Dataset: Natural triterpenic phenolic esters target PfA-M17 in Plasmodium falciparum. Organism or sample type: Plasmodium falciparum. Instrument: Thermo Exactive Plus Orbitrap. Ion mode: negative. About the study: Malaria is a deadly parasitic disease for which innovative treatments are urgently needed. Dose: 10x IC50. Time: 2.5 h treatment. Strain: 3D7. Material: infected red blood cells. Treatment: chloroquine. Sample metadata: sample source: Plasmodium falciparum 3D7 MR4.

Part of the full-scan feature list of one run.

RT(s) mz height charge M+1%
225 87.045 4.5e6 - -
225 115.003 3.5e6 - -
225 382.172 3.2e6 1 19
225 114.019 1.2e6 - -
225 171.040 8.6e5 - -
225 132.072 6.8e5 1 5
225 231.955 6.5e5 - -
226 230.006 5.5e5 - -
226 115.003 3.8e6 - -
227 146.045 2.1e6 - -
227 132.071 7.8e5 1 6
228 134.034 1.7e6 - -
228 116.928 1.4e6 - -
228 231.955 7.7e5 - -
228 189.051 7.1e5 - -
228 132.019 5.8e5 - -
228 174.956 7.1e5 - -
228 292.059 6.4e5 - -
228 119.035 5.4e5 - -
229 115.003 4.4e6 - -
229 265.067 3.4e6 - -
230 87.045 4.1e6 1 5
230 115.003 4.0e6 - -
231 87.045 4.5e6 1 5
231 114.019 1.5e6 - -
231 174.956 7.5e5 - -
231 288.052 7.4e5 - -
232 231.955 7.6e5 - -
232 131.988 7.9e5 - -
232 189.051 6.9e5 - -
234 87.045 4.3e6 1 4
234 115.003 4.0e6 - -
234 265.067 2.8e6 - -
234 137.040 5.1e6 - -
236 171.040 1.4e6 - -
236 116.928 1.4e6 - -
236 230.006 6.0e5 - -
236 87.045 4.4e6 - -
236 132.071 6.1e5 - -
237 115.003 2.7e6 - -
237 114.019 1.4e6 - -
237 131.988 5.8e5 1 4
238 115.003 3.3e6 - -
238 322.088 6.6e5 - -
239 137.040 4.5e6 - -
239 141.016 1.8e6 - -
239 133.033 5.3e6 1 1
239 87.045 4.0e6 - -
240 88.040 3.0e6 - -
240 141.016 1.9e6 - -
240 134.034 8.7e5 - -
242 146.045 1.6e6 - -
243 87.045 4.3e6 1 5
243 171.041 2.3e6 1 6
243 189.051 1.8e6 1 6
244 214.033 1.9e6 1 7
244 141.016 2.9e6 - -
245 132.032 6.3e5 - -
246 141.016 3.4e6 - -
247 160.935 5.4e5 - -
248 141.016 3.6e6 - -
248 146.045 1.7e6 - -
248 96.969 6.1e5 - -
250 87.045 4.6e6 - -
253 141.016 4.1e6 - -
254 116.928 1.4e6 - -
254 246.072 2.7e6 1 9
254 341.146 1.5e6 1 16
255 87.045 4.7e6 - -
255 228.062 7.9e5 1 10
257 87.045 4.7e6 - -
257 219.077 7.7e5 1 13
259 141.016 4.5e6 - -
259 155.001 6.7e5 - -
259 431.177 5.8e5 1 17
261 87.045 4.6e6 1 5
262 87.045 5.0e6 1 5
264 87.045 5.1e6 - -
264 201.025 5.7e5 - -
267 87.045 4.7e6 - -
267 132.030 3.4e6 - -
267 223.019 5.4e5 - -
267 360.115 1.0e6 1 15
268 116.928 1.6e6 - -
269 141.017 5.0e6 - -
269 87.045 4.8e6 - -
271 87.045 5.0e6 - -
271 155.001 6.7e5 - -
271 171.041 6.5e5 - -
272 116.928 1.9e6 - -
273 132.030 2.7e6 - -
273 119.035 5.7e5 - -
274 87.045 5.3e6 - -
275 354.150 3.1e6 1 20
276 141.016 5.4e6 - -
276 96.969 7.4e5 - -
277 119.035 5.7e5 - -
280 141.016 5.0e6 - -
281 87.045 5.0e6 - -
281 174.956 5.5e5 - -
282 141.017 4.7e6 - -
282 146.045 8.9e5 - -
282 192.033 5.9e5 - -
283 547.120 3.7e6 1 19
283 233.077 1.2e6 - -
283 487.099 6.8e5 1 14
287 87.045 5.0e6 - -
289 141.016 5.4e6 - -
289 96.969 7.9e5 - -
289 174.956 5.9e5 - -
290 87.045 5.3e6 - -
291 132.030 1.2e6 - -
293 87.045 5.3e6 - -
294 155.001 7.1e5 - -
295 141.017 5.3e6 - -
295 87.045 5.0e6 - -
295 96.969 8.2e5 - -
295 223.019 5.6e5 1 7
296 87.045 5.0e6 - -
296 132.030 1.0e6 - -
298 119.035 5.8e5 - -
298 87.045 5.4e6 - -
299 87.045 5.1e6 - -
300 96.969 7.0e5 - -
302 290.099 1.9e6 1 11
306 333.058 1.9e6 - -
306 132.030 7.7e5 - -
308 467.033 2.0e6 1 11
309 447.056 7.3e5 - -
311 272.088 2.1e6 1 11
314 116.928 1.6e6 - -
315 384.097 7.6e5 1 17
316 195.054 5.8e5 - -
317 135.029 1.5e6 - -
317 425.080 1.4e6 1 14
318 641.110 5.9e5 1 18
318 391.108 3.2e6 1 13
318 277.053 1.7e6 1 10
318 437.069 6.9e5 1 15
320 165.040 6.3e5 1 6
321 258.037 2.9e6 - -
321 475.124 2.5e6 1 16
321 105.019 7.9e5 1 4
324 274.104 1.1e6 1 11
325 176.056 1.9e6 1 6
329 141.016 5.0e6 - -
331 174.956 6.3e5 - -
333 231.098 2.7e6 1 10
334 116.928 1.3e6 - -
336 272.053 1.0e6 1 9
338 155.001 6.9e5 - -
340 318.173 4.9e6 1 19
340 267.071 4.1e6 1 10
340 356.147 1.2e6 - -
340 380.191 6.3e5 1 24
343 141.016 5.6e6 - -
343 378.194 2.0e6 - -
344 354.150 1.9e6 - -
346 249.977 7.3e5 - -
347 141.016 5.5e6 - -
347 201.025 7.0e5 - -
347 418.831 6.9e5 - -
348 217.002 2.5e6 1 7
348 223.019 7.8e5 1 8
348 232.975 6.3e5 - -
348 438.235 8.0e5 - -
348 155.001 7.1e5 1 3
353 141.016 5.0e6 - -
356 140.976 8.6e5 - -
358 178.972 3.8e6 1 2
358 254.958 5.6e5 - -
360 216.928 2.6e6 - -
360 174.946 1.3e6 - -
360 174.956 6.0e5 - -
360 314.904 1.9e6 - -
360 140.976 1.4e6 - -
360 160.935 6.0e5 - -
361 412.881 1.6e6 - -
361 196.894 1.2e6 - -
362 119.035 5.7e5 - -
363 156.990 6.8e5 - -
363 141.016 1.6e6 - -
363 98.973 8.1e5 - -
364 87.045 4.7e6 - -
365 196.894 1.1e6 - -
366 194.941 8.2e5 - -
366 119.034 7.3e5 - -
367 141.016 1.1e6 - -
367 216.928 1.5e6 - -
367 156.990 1.2e6 - -
368 116.928 2.1e6 - -
369 196.894 1.2e6 - -
369 510.857 8.2e5 - -
370 87.045 5.7e6 - -
370 156.990 1.5e6 - -
370 195.050 1.4e6 - -
370 194.941 1.3e6 - -
370 158.925 7.3e5 - -
373 178.939 6.3e5 - -
373 292.914 6.2e5 - -
373 140.976 2.2e6 - -
374 156.990 1.9e6 - -
374 195.050 1.4e6 - -
374 245.042 1.4e6 1 8
374 122.966 5.8e5 - -
375 196.894 1.2e6 - -
376 156.990 2.1e6 - -
376 158.925 8.9e5 - -
376 96.979 6.4e5 - -
376 96.957 5.7e5 - -
376 96.959 5.6e5 - -
377 96.833 5.9e5 - -
377 176.931 8.6e5 - -
377 178.939 8.1e5 - -
378 98.973 3.1e6 - -
378 116.928 2.3e6 - -
378 194.942 2.1e6 - -
378 158.925 1.1e6 - -
379 156.990 2.8e6 1 2
379 195.050 1.5e6 - -
379 292.914 9.8e5 - -
380 178.939 8.9e5 - -
381 98.973 3.5e6 - -
383 140.976 2.8e6 - -
383 116.928 2.2e6 - -
383 158.925 1.5e6 - -
383 194.966 5.7e5 - -
383 194.871 5.3e5 - -
384 98.973 3.9e6 - -
384 294.926 2.8e6 - -
384 165.074 2.4e6 - -
384 292.929 1.2e6 - -
385 156.990 3.1e6 - -
385 140.976 2.8e6 - -
386 292.915 1.5e6 - -
386 165.074 7.2e5 - -
386 194.942 4.0e6 - -
386 292.913 1.5e6 - -
386 178.939 1.2e6 - -
389 119.034 1.1e6 - -
389 294.926 2.9e6 - -
390 140.976 3.1e6 - -
390 156.990 3.1e6 - -
390 98.973 4.2e6 - -
390 158.925 1.6e6 - -
391 116.928 2.3e6 - -
392 194.942 4.0e6 - -
393 292.915 1.6e6 - -
394 140.976 3.2e6 - -
394 156.990 3.5e6 - -
394 294.926 3.4e6 - -
394 119.034 1.1e6 - -
398 140.976 3.6e6 - -
398 139.980 8.9e5 - -
400 194.932 8.6e5 - -
400 194.962 7.5e5 - -
400 194.958 7.4e5 - -
400 194.960 6.3e5 - -
400 132.946 5.5e5 - -
400 194.935 5.3e5 - -
401 194.964 7.9e5 - -
401 98.973 4.7e6 - -
401 140.976 3.3e6 - -
402 196.950 5.0e6 - -
402 156.990 3.4e6 - -
402 116.928 1.9e6 - -
402 294.926 3.8e6 - -
406 116.928 1.8e6 - -
406 294.926 4.1e6 - -
407 98.973 4.5e6 - -
407 176.931 1.4e6 - -
409 178.939 1.4e6 - -
409 139.980 8.9e5 - -
410 194.941 4.6e6 - -
410 156.990 3.5e6 - -
410 116.928 1.6e6 - -
410 194.965 1.2e6 - -
410 194.871 9.5e5 - -
410 158.925 9.5e5 - -
410 195.021 9.1e5 - -
410 490.880 5.5e5 - -
411 345.069 1.0e6 1 13
411 292.914 2.0e6 - -
411 292.931 1.9e6 - -
411 119.034 1.1e6 - -
411 292.933 7.3e5 - -
411 176.056 6.0e5 - -
412 586.852 4.6e6 - -
412 247.093 1.9e6 - -
413 294.926 4.6e6 - -
413 96.943 2.1e6 - -
413 293.926 9.9e5 - -
413 195.020 9.5e5 - -
413 158.925 1.1e6 - -
413 96.959 1.0e6 - -
413 96.965 7.6e5 - -
414 178.939 1.3e6 - -
414 116.928 1.7e6 - -
414 392.903 1.5e6 - -
414 304.114 5.3e5 - -
415 119.034 1.2e6 - -
415 176.056 6.3e5 1 11
415 98.973 4.6e6 - -
415 684.829 1.6e6 - -
416 176.940 1.2e6 - -
418 294.926 4.7e6 - -
418 140.976 3.8e6 - -
419 98.973 4.0e6 - -
420 195.021 9.4e5 - -
420 176.056 7.7e5 - -
421 196.950 5.6e6 - -
421 194.950 4.0e6 - -
421 195.950 1.1e6 - -
422 206.085 1.0e6 - -
422 194.951 3.8e6 - -
422 194.953 8.0e5 - -
422 194.872 6.5e5 - -
423 176.939 9.4e5 - -
423 194.927 6.7e5 - -
423 140.976 3.7e6 - -
423 194.965 9.8e5 - -
426 176.056 7.2e5 - -
426 194.941 2.8e6 - -
427 429.057 1.1e6 1 14
429 294.926 2.8e6 - -
429 141.016 8.4e5 - -
429 261.025 6.8e5 1 8
429 98.973 2.9e6 - -
429 116.928 1.8e6 - -
429 220.942 1.2e6 - -
429 122.966 1.0e6 - -
429 139.980 8.7e5 - -
430 292.914 1.3e6 - -
430 423.029 7.5e5 1 17
431 423.091 1.8e6 1 16
431 325.114 1.6e6 1 14
431 176.056 5.6e5 - -
432 245.042 1.7e6 - -
432 96.943 1.1e6 - -
432 139.980 9.5e5 - -
432 141.016 9.3e5 - -
432 176.932 7.5e5 - -
432 96.963 7.1e5 - -
432 519.050 6.6e5 1 15
433 194.950 3.5e6 - -
433 96.962 1.0e6 - -
433 176.939 1.0e6 - -
433 96.976 7.3e5 - -
433 552.952 1.6e6 1 9
433 650.928 7.1e5 - -
434 140.976 4.2e6 - -
434 178.939 6.7e5 - -
436 194.965 6.0e5 - -
437 196.894 9.1e5 - -
437 178.939 5.8e5 - -
438 141.016 1.2e6 - -
441 140.976 4.5e6 - -
441 96.943 8.9e5 - -
442 122.966 1.2e6 - -
442 292.915 7.9e5 - -
442 96.976 6.6e5 - -
442 141.016 1.4e6 - -
442 220.942 1.2e6 - -
442 119.035 1.2e6 - -
442 96.976 5.5e5 - -
443 156.990 1.5e6 - -
443 216.928 1.5e6 - -
443 510.857 8.0e5 - -
443 292.929 7.7e5 - -
443 178.939 5.3e5 - -
444 194.942 1.9e6 - -
444 292.916 8.4e5 - -
445 139.980 1.0e6 - -
445 122.966 1.4e6 - -
446 140.976 4.5e6 - -
446 412.881 1.4e6 - -
447 245.042 2.4e6 1 7
447 119.035 1.4e6 1 6
447 314.904 1.2e6 - -
447 89.024 8.0e5 1 4
447 116.928 1.5e6 - -
447 193.035 1.1e6 1 8
447 261.028 9.6e5 - -
447 196.894 7.5e5 - -
447 177.040 7.4e5 - -
447 130.944 6.1e5 - -
448 217.002 6.2e5 - -
449 89.024 8.7e5 - -
449 156.990 7.8e5 - -
449 216.928 1.6e6 - -
449 103.040 1.1e6 - -
450 178.972 2.4e6 1 3
450 110.975 8.3e5 - -
450 372.080 9.2e5 1 10
450 204.123 7.8e5 1 14
450 208.952 5.7e5 - -
451 153.103 8.1e5 1 9
451 211.001 6.1e5 1 7
451 274.104 2.4e6 1 12
452 349.053 1.3e6 1 10
